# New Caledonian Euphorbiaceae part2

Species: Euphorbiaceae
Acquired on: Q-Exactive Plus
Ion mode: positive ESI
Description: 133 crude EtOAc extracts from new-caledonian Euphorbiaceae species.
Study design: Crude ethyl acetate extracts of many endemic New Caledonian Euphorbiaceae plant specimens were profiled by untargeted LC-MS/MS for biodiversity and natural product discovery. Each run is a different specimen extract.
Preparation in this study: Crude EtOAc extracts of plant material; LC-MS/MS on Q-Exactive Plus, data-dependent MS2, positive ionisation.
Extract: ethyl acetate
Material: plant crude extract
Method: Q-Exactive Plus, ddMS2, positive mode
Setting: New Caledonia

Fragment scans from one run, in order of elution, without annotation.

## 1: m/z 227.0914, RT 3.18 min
Vs, over 50% at m/z 57.0342.
S, 15 to 50% at m/z 194.0572.
M, 4 to 15% at m/z 58.0375, 139.0389, 171.0650, 195.0607, 227.0911.

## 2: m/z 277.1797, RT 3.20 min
Vs, over 50% at m/z 97.0651, 125.0600, 151.1117.
S, 15 to 50% at m/z 109.1016, 125.0963, 164.1198.
M, 4 to 15% at m/z 55.0549, 65.0337, 65.0371, 67.0549, 79.0217, 79.0547, 81.0703, 95.0858, 107.0858, 113.0598, 123.0806, 135.0810, 135.1171, 137.0963, 153.1277, 165.1272.

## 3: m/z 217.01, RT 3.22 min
Vs, over 50% at m/z 157.0108.
S, 15 to 50% at m/z 61.0112, 161.0959.
M, 4 to 15% at m/z 139.0000, 174.9849.

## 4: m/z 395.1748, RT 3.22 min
Vs, over 50% at m/z 98.0967.
S, 15 to 50% at m/z 182.1537, 311.1168.

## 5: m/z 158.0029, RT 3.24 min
Vs, over 50% at m/z 106.9921, 125.0025.
S, 15 to 50% at m/z 55.9351, 78.9975, 97.0079, 128.9507.
M, 4 to 15% at m/z 88.9688, 90.9480, 107.9506, 115.9641, 117.9596, 135.9452, 146.9611.

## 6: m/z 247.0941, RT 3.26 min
Vs, over 50% at m/z 247.0941.
S, 15 to 50% at m/z 64.0821, 186.9274, 188.0830, 189.0917, 203.1069, 224.9274.
M, 4 to 15% at m/z 168.9175, 172.0883, 173.0603, 174.0672, 183.9243, 201.0924, 223.9191.
W, up to 4% at m/z 77.8817, 84.9603, 105.0703, 169.1245.

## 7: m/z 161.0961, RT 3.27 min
Vs, over 50% at m/z 161.0961.
S, 15 to 50% at m/z 91.0546, 105.0702, 107.0494, 133.1012.
M, 4 to 15% at m/z 55.0186, 67.0549, 79.0547, 117.0700, 119.0493, 119.0857, 128.0622, 131.0854, 133.0649, 143.0855, 146.0724.
W, up to 4% at m/z 55.0550, 83.0495, 93.0703, 95.0494, 113.9642, 119.9572.

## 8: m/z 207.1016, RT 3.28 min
Vs, over 50% at m/z 107.0494, 109.0286, 161.0959.
S, 15 to 50% at m/z 67.0548, 69.0705, 79.0547, 83.0859, 91.0546, 121.0650, 133.1012, 143.0854, 171.0803, 189.0908.
M, 4 to 15% at m/z 93.0702, 105.0701, 111.0806, 117.0699, 119.0856, 123.0441, 145.0645, 184.9690, 207.1015.

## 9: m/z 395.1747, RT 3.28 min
Vs, over 50% at m/z 98.0967, 311.1169.
S, 15 to 50% at m/z 182.1538.

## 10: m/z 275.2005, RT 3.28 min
Vs, over 50% at m/z 105.0702, 119.0856, 133.1012, 147.1166, 275.2001.
S, 15 to 50% at m/z 67.0548, 69.0705, 79.0547, 81.0703, 91.0546, 93.0702, 95.0860, 107.0857, 121.1015, 131.0858, 135.1167, 145.1010, 149.0959, 159.1164, 161.1323, 173.1320, 257.1891.

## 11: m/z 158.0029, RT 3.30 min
Vs, over 50% at m/z 106.9922, 125.0026.
S, 15 to 50% at m/z 55.9351, 78.9975, 97.0080, 128.9508.
M, 4 to 15% at m/z 74.9381, 90.9481, 107.9506, 115.9643, 117.9597, 135.9453, 146.9612, 153.9556.

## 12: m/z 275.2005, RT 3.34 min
Vs, over 50% at m/z 105.0701, 119.0856, 133.1011, 147.1167, 275.2001.
S, 15 to 50% at m/z 55.0549, 67.0548, 69.0704, 79.0547, 81.0703, 91.0545, 93.0701, 95.0858, 107.0857, 109.1013, 121.1011, 131.0855, 145.1008, 149.0959, 159.1167, 161.1323.
M, 4 to 15% at m/z 83.0859.

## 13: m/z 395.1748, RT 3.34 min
Vs, over 50% at m/z 98.0967, 311.1167.
S, 15 to 50% at m/z 182.1536.

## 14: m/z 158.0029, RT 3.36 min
Vs, over 50% at m/z 106.9922, 125.0026.
S, 15 to 50% at m/z 55.9351, 78.9975, 97.0079, 128.9508.
M, 4 to 15% at m/z 74.9381, 90.9480, 115.9642, 117.9597, 135.9453, 146.9611, 153.9559.

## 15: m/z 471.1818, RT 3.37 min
Vs, over 50% at m/z 471.1807.
S, 15 to 50% at m/z 354.1232.
M, 4 to 15% at m/z 355.1265.
W, up to 4% at m/z 342.1234.

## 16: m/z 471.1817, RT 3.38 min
Vs, over 50% at m/z 354.1232, 471.1809.
S, 15 to 50% at m/z 355.1269.
W, up to 4% at m/z 356.1306.

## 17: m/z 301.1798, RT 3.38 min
Vs, over 50% at m/z 286.0468, 301.1795.
S, 15 to 50% at m/z 62.0191, 161.0959.
M, 4 to 15% at m/z 149.0958, 287.0500.

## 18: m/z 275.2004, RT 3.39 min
Vs, over 50% at m/z 81.0703, 91.0546, 105.0701, 119.0856, 133.1012, 147.1167, 275.2002.
S, 15 to 50% at m/z 55.0549, 67.0549, 69.0705, 79.0547, 83.0861, 93.0702, 95.0859, 107.0858, 121.1012, 131.0855, 134.1042, 145.1010, 149.0958, 159.1163, 161.1326.

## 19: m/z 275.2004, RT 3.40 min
Vs, over 50% at m/z 105.0702, 119.0857, 133.1012, 147.1167, 275.2001.
S, 15 to 50% at m/z 55.0550, 67.0548, 69.0705, 79.0547, 81.0704, 83.0860, 91.0546, 93.0702, 95.0859, 107.0858, 117.0701, 121.1014, 131.0855, 145.1012, 149.0961, 159.1167, 161.1326.

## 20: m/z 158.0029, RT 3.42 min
Vs, over 50% at m/z 106.9922, 125.0025.
S, 15 to 50% at m/z 55.9351, 78.9975, 97.0079, 128.9507.
M, 4 to 15% at m/z 74.9380, 115.9642, 117.9596, 135.9452, 146.9611.

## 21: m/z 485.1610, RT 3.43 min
Vs, over 50% at m/z 340.1076, 485.1605.
M, 4 to 15% at m/z 174.1487, 341.1117, 342.1239, 368.1032.

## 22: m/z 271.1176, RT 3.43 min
Vs, over 50% at m/z 223.0598, 238.0831.
M, 4 to 15% at m/z 193.0856, 239.0867, 241.0701.

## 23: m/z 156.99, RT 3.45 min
Vs, over 50% at m/z 106.9922, 115.9642, 125.0026.
S, 15 to 50% at m/z 74.9380, 78.9975, 97.0079, 133.9745.
M, 4 to 15% at m/z 53.9398, 61.0113, 92.9485, 116.0054, 126.9554.

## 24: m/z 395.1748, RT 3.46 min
Vs, over 50% at m/z 98.0966, 311.1169.
S, 15 to 50% at m/z 63.9349, 182.1535.

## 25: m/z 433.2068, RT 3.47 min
Vs, over 50% at m/z 155.0701.
S, 15 to 50% at m/z 111.0443, 173.0807.
M, 4 to 15% at m/z 55.0549, 83.0496, 127.0754, 156.0735, 217.1068.

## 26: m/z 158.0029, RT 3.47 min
Vs, over 50% at m/z 106.9922, 125.0026.
S, 15 to 50% at m/z 55.9351, 78.9975, 97.0079, 128.9507.
M, 4 to 15% at m/z 74.9380, 90.9481, 115.9643, 117.9596, 135.9453, 146.9613.

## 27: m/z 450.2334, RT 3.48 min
Vs, over 50% at m/z 155.0701.
S, 15 to 50% at m/z 173.0807, 217.1071.
M, 4 to 15% at m/z 64.9409, 111.0443, 156.0735.

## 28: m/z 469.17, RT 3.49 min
Vs, over 50% at m/z 352.1077, 469.1656.
S, 15 to 50% at m/z 353.1144.
W, up to 4% at m/z 354.1203.

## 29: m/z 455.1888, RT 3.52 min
Vs, over 50% at m/z 455.1876.
W, up to 4% at m/z 63.9570, 114.0919, 139.0333, 429.8429, 452.8786.

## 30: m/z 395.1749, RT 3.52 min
Vs, over 50% at m/z 98.0966, 311.1167.
M, 4 to 15% at m/z 182.1537.
